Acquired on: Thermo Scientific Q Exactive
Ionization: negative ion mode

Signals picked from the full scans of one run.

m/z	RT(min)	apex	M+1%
282.096	2.61	1.4e5	-
222.091	2.61	1.2e5	-
347.116	2.62	2.3e5	-
402.020	2.62	2.2e5	-
585.327	2.62	1.2e5	-
91.022	2.63	6.9e5	-
253.144	2.63	6.4e5	17
153.092	2.63	3.4e5	-
418.235	2.63	2.0e5	-
150.009	2.63	2.0e5	-
309.243	2.63	1.2e5	-
271.228	2.64	6.9e5	-
283.080	2.64	4.2e5	-
387.097	2.64	2.8e5	28
445.368	2.64	1.0e5	-
159.030	2.64	6.4e5	-
443.247	2.64	4.7e5	-
225.062	2.64	4.7e5	-
250.145	2.64	2.2e5	-
429.337	2.64	1.6e5	-
335.223	2.64	1.4e5	-
192.049	2.65	8.8e5	12
164.035	2.65	2.0e5	-
151.006	2.65	1.5e5	-
365.117	2.66	2.9e5	-
289.101	2.66	2.4e5	-
219.175	2.66	2.1e5	-
445.084	2.66	1.7e5	36
349.167	2.66	1.7e5	-
444.249	2.66	1.5e5	-
345.176	2.66	1.2e5	-
265.181	2.66	3.1e5	-
327.174	2.66	1.5e5	-
112.985	2.66	1.3e5	-
88.004	2.67	2.9e5	-
83.014	2.67	1.2e5	-
74.990	2.67	2.3e5	-
311.222	2.67	1.9e5	-
141.092	2.67	1.5e5	-
178.844	2.67	1.5e5	-
93.001	2.67	1.4e5	-
413.018	2.67	1.3e5	-
494.257	2.67	1.3e5	-
173.045	2.67	1.2e5	-
316.916	2.67	1.1e5	-
163.076	2.68	4.7e5	-
336.661	2.68	3.5e5	-
242.176	2.68	3.2e5	-
122.033	2.68	1.7e5	-
180.842	2.68	1.6e5	-
227.165	2.68	1.5e5	-
157.087	2.68	1.2e5	-
212.137	2.68	1.2e5	-
269.610	2.68	6.8e5	32
357.149	2.68	4.2e5	31
329.154	2.68	4.2e5	27
396.348	2.68	4.1e5	28
241.039	2.68	2.1e5	-
145.087	2.68	2.0e5	-
403.191	2.68	2.0e5	-
345.149	2.68	1.2e5	-
369.051	2.68	1.1e5	-
221.154	2.69	6.5e5	-
641.572	2.69	6.4e5	40
300.987	2.69	5.8e5	-
463.116	2.69	4.1e5	-
447.063	2.69	3.8e5	-
298.046	2.69	3.5e5	-
299.044	2.69	3.1e5	-
200.075	2.69	2.9e5	-
379.015	2.69	2.8e5	-
345.186	2.69	2.3e5	27
316.074	2.69	2.2e5	-
215.092	2.69	1.5e5	-
367.212	2.69	1.5e5	-
401.023	2.69	1.5e5	-
199.134	2.69	1.4e5	-
225.007	2.69	1.3e5	-
92.021	2.69	1.1e5	-
254.882	2.69	1.1e5	-
479.110	2.69	1.1e5	-
371.065	2.69	8.8e5	31
373.045	2.69	5.4e5	27
461.118	2.69	5.1e5	-
237.092	2.69	3.8e5	-
515.431	2.69	3.5e5	38
359.165	2.69	3.0e5	30
404.300	2.69	2.6e5	-
479.372	2.69	2.3e5	-
433.225	2.69	2.2e5	-
434.006	2.69	2.1e5	-
433.066	2.69	1.9e5	-
745.283	2.69	1.5e5	-
185.082	2.69	1.4e5	-
253.087	2.69	1.3e5	-
185.118	2.69	1.1e5	-
120.016	2.69	1.1e5	-
167.020	2.69	1.0e5	-
252.884	2.69	1.0e5	-
95.952	2.70	8.3e5	-
299.026	2.70	4.3e5	-
420.249	2.70	2.0e5	-
389.091	2.70	1.8e5	-
194.906	2.70	1.8e5	-
363.165	2.70	1.1e5	-
301.166	2.70	4.8e5	-
467.242	2.70	2.3e5	34
389.076	2.70	2.0e5	-
144.111	2.70	1.6e5	-
637.541	2.70	1.5e5	-
513.415	2.70	1.0e5	-
543.245	2.70	1.0e5	-
283.987	2.70	1.0e5	-
314.975	2.71	3.1e5	-
151.040	2.71	2.5e5	-
515.267	2.71	2.2e5	-
447.358	2.71	2.1e5	-
467.257	2.71	1.7e5	-
613.262	2.71	1.6e5	-
477.111	2.71	1.5e5	-
457.172	2.71	1.5e5	-
259.969	2.71	1.4e5	-
568.330	2.71	1.3e5	-
531.272	2.71	8.5e5	-
454.171	2.71	7.4e5	19
361.187	2.71	5.9e5	32
560.398	2.71	2.8e5	-
263.122	2.71	2.6e5	-
135.045	2.71	2.5e5	-
243.196	2.71	2.2e5	-
421.333	2.71	1.6e5	-
510.289	2.72	8.9e5	-
501.416	2.72	3.8e5	-
459.332	2.72	3.1e5	-
359.046	2.72	2.6e5	-
217.017	2.72	2.6e5	-
224.032	2.72	2.5e5	-
112.971	2.72	2.4e5	-
258.991	2.72	2.1e5	-
149.060	2.72	2.1e5	-
87.008	2.72	1.7e5	-
294.601	2.72	1.7e5	-
418.017	2.72	1.5e5	-
225.025	2.72	5.2e5	-
473.383	2.72	4.2e5	-
283.420	2.72	2.8e5	-
243.992	2.72	2.4e5	-
78.941	2.72	2.4e5	-
294.985	2.72	1.9e5	-
279.160	2.72	1.8e5	-
96.960	2.73	8.5e5	-
336.160	2.73	8.5e5	-
529.256	2.73	6.5e5	32
246.007	2.73	5.1e5	-
390.547	2.73	4.2e5	-
431.338	2.73	4.0e5	-
542.242	2.73	3.7e5	-
305.096	2.73	3.4e5	-
457.226	2.73	3.3e5	-
405.207	2.73	3.2e5	-
532.275	2.73	3.2e5	-
691.400	2.73	1.1e5	-
613.540	2.73	7.0e5	-
213.149	2.73	5.9e5	-
233.012	2.73	4.5e5	-
78.896	2.73	3.8e5	-
80.893	2.73	3.7e5	-
311.168	2.73	3.0e5	-
611.246	2.73	2.9e5	-
397.281	2.73	2.8e5	-
122.975	2.73	2.7e5	-
537.342	2.73	2.4e5	-
168.066	2.73	1.2e5	-
208.043	2.74	5.2e5	-
400.305	2.74	4.7e5	-
283.110	2.74	4.4e5	-
453.176	2.74	3.6e5	-
124.991	2.74	3.6e5	-
255.100	2.74	3.2e5	-
561.309	2.74	2.9e5	-
436.243	2.74	2.6e5	-
463.307	2.74	2.4e5	-
229.044	2.74	2.4e5	-
224.027	2.74	7.1e5	-
510.253	2.74	6.5e5	-
311.295	2.74	6.1e5	-
556.330	2.74	5.0e5	-
329.096	2.74	4.2e5	42
514.263	2.74	4.1e5	-
250.019	2.74	4.0e5	-
401.308	2.74	2.4e5	-
770.506	2.74	2.3e5	-
356.157	2.74	1.0e5	-
297.614	2.75	8.8e5	-
231.992	2.75	8.8e5	-
93.034	2.75	7.3e5	-
262.620	2.75	6.2e5	-
621.400	2.75	4.1e5	-
375.202	2.75	3.0e5	-
230.012	2.75	2.9e5	-
268.080	2.75	2.8e5	-
344.157	2.75	2.6e5	-
171.012	2.75	2.4e5	-
177.040	2.75	1.1e5	-
115.920	2.75	8.4e5	-
376.269	2.75	4.2e5	-
325.184	2.75	3.9e5	-
376.251	2.75	3.9e5	-
722.597	2.75	3.4e5	-
277.029	2.75	1.3e5	-
694.566	2.76	7.8e5	-
410.222	2.76	6.8e5	20
865.501	2.76	5.7e5	-
652.294	2.76	5.0e5	-
475.770	2.76	4.8e5	-
509.122	2.76	4.7e5	-
167.035	2.76	4.4e5	-
614.544	2.76	4.2e5	-
299.119	2.76	3.2e5	-
481.256	2.76	3.2e5	-
511.362	2.76	2.7e5	-
848.381	2.76	2.5e5	-
416.311	2.76	2.2e5	-
178.014	2.76	1.5e5	-
243.992	2.76	1.5e5	-
373.258	2.76	8.2e5	-
715.608	2.76	7.4e5	52
461.290	2.76	7.2e5	-
116.928	2.76	7.1e5	-
484.243	2.76	7.0e5	-
594.240	2.76	7.0e5	56
401.291	2.76	6.4e5	-
203.002	2.76	5.7e5	-
357.207	2.76	5.2e5	-
423.686	2.76	4.7e5	-
100.737	2.76	4.2e5	-
137.024	2.76	4.0e5	-
287.611	2.76	3.9e5	-
260.082	2.76	3.4e5	-
443.283	2.76	3.1e5	-
264.008	2.76	2.4e5	-
351.146	2.76	1.5e5	-
395.208	2.76	1.4e5	-
503.207	2.77	7.5e5	-
154.014	2.77	5.0e5	-
351.218	2.77	4.8e5	-
135.971	2.77	3.9e5	-
263.013	2.77	3.6e5	-
497.348	2.77	2.9e5	-
480.307	2.77	2.7e5	-
405.311	2.77	2.6e5	-
275.045	2.77	1.4e5	-
100.004	2.77	1.3e5	-
238.018	2.77	1.2e5	-
666.534	2.77	7.8e5	-
616.223	2.77	5.3e5	-
298.116	2.77	4.7e5	-
548.296	2.77	2.8e5	-
315.254	2.77	2.7e5	-
123.045	2.77	2.5e5	-
412.217	2.77	2.4e5	-
122.037	2.77	1.4e5	-
212.129	2.77	1.1e5	-
372.274	2.78	8.2e5	-
223.134	2.78	6.3e5	-
183.066	2.78	5.8e5	-
130.944	2.78	4.0e5	-
769.501	2.78	3.9e5	-
866.505	2.78	3.5e5	-
442.781	2.78	2.9e5	-
188.075	2.78	2.6e5	-
373.188	2.78	2.5e5	-
99.926	2.78	1.4e5	-
660.549	2.78	5.3e5	-
418.594	2.78	5.2e5	-
180.033	2.78	4.2e5	-
585.509	2.78	3.9e5	-
451.305	2.78	3.7e5	-
71.013	2.78	3.7e5	-
107.050	2.78	3.3e5	-
190.014	2.78	3.0e5	-
337.167	2.78	2.9e5	-
349.203	2.78	2.6e5	-
414.295	2.78	2.6e5	-
515.304	2.78	1.8e5	-
297.243	2.79	8.2e5	27
112.955	2.79	5.8e5	-
407.257	2.79	3.1e5	-
198.113	2.79	2.0e5	-
199.134	2.79	1.2e5	-
283.192	2.79	1.1e5	-
547.294	2.80	7.9e5	-
371.281	2.80	5.9e5	-
415.139	2.80	4.1e5	-
330.273	2.80	4.0e5	-
335.222	2.80	2.4e5	-
218.985	2.80	1.1e5	-
259.969	2.80	1.0e5	-
329.190	2.80	5.9e5	-
73.029	2.80	5.1e5	-
550.245	2.80	4.9e5	-
471.231	2.80	3.8e5	-
577.374	2.80	3.1e5	-
76.970	2.80	2.7e5	-
297.170	2.80	2.2e5	-
171.012	2.80	1.9e5	-
453.203	2.81	3.9e5	-
298.046	2.81	3.1e5	-
299.044	2.81	2.6e5	-
530.258	2.81	2.5e5	-
344.157	2.81	1.1e5	-
99.008	2.81	1.0e5	-
255.105	2.81	4.3e5	-
451.205	2.81	3.7e5	-
78.896	2.81	3.2e5	-
283.115	2.81	2.7e5	-
470.729	2.81	2.6e5	-
82.954	2.81	2.6e5	-
157.050	2.81	2.2e5	-
163.076	2.81	1.9e5	-
227.201	2.82	8.1e5	-
417.586	2.82	6.3e5	-
390.532	2.82	4.8e5	-
280.127	2.82	2.8e5	-
113.024	2.82	1.9e5	-
184.025	2.82	1.9e5	-
129.092	2.82	7.1e5	-
175.024	2.82	5.7e5	-
468.159	2.82	4.7e5	-
489.250	2.82	3.5e5	-
241.108	2.82	1.8e5	-
315.057	2.82	1.7e5	-
283.414	2.82	1.7e5	-
743.472	2.83	5.9e5	-
493.122	2.83	5.8e5	34
519.202	2.83	3.5e5	-
277.155	2.83	2.8e5	-
473.547	2.83	2.6e5	-
279.029	2.83	2.3e5	-
195.139	2.83	2.1e5	-
359.207	2.83	1.7e5	-
172.958	2.83	1.7e5	-
265.075	2.83	6.5e5	-
771.505	2.83	4.2e5	55
80.894	2.83	3.4e5	-
80.940	2.83	2.8e5	-
137.986	2.83	2.3e5	-
472.893	2.83	2.3e5	-
473.553	2.83	1.9e5	-
165.055	2.83	1.8e5	-
461.347	2.84	8.0e5	31
478.226	2.84	6.1e5	32
144.045	2.84	4.1e5	-
264.625	2.84	4.1e5	38
447.062	2.84	3.9e5	-
459.202	2.84	3.6e5	-
145.050	2.84	3.2e5	-
457.186	2.84	3.0e5	-
533.217	2.84	2.8e5	-
472.886	2.84	2.7e5	-
827.400	2.84	2.4e5	36
299.259	2.84	2.3e5	-
505.187	2.84	2.3e5	-
751.459	2.84	1.8e5	-
351.146	2.84	1.7e5	-
377.281	2.84	1.6e5	-
97.029	2.84	1.6e5	-
97.450	2.84	1.6e5	-
479.338	2.84	1.5e5	-
486.232	2.84	1.5e5	-
315.254	2.84	1.5e5	-
185.154	2.84	1.4e5	-
435.239	2.84	1.2e5	-
333.228	2.84	4.1e5	-
429.195	2.84	3.5e5	-
85.029	2.84	3.2e5	-
492.278	2.84	3.0e5	-
260.034	2.84	3.0e5	-
455.220	2.84	2.9e5	-
744.476	2.84	2.9e5	-
803.494	2.84	2.9e5	-
314.975	2.84	2.7e5	-
140.035	2.84	2.2e5	-
133.066	2.84	2.2e5	-
264.073	2.84	2.1e5	-
455.315	2.84	2.1e5	-
241.217	2.84	1.8e5	-
190.007	2.84	1.8e5	-
116.050	2.84	1.7e5	-
384.148	2.84	1.7e5	-
194.905	2.84	1.5e5	-
215.165	2.84	1.4e5	-
403.269	2.85	5.6e5	27
448.217	2.85	3.3e5	41
283.155	2.85	1.9e5	-
107.050	2.85	1.6e5	-
379.015	2.85	1.5e5	-
327.182	2.85	1.4e5	-
530.271	2.85	2.6e5	-
831.525	2.85	1.4e5	-
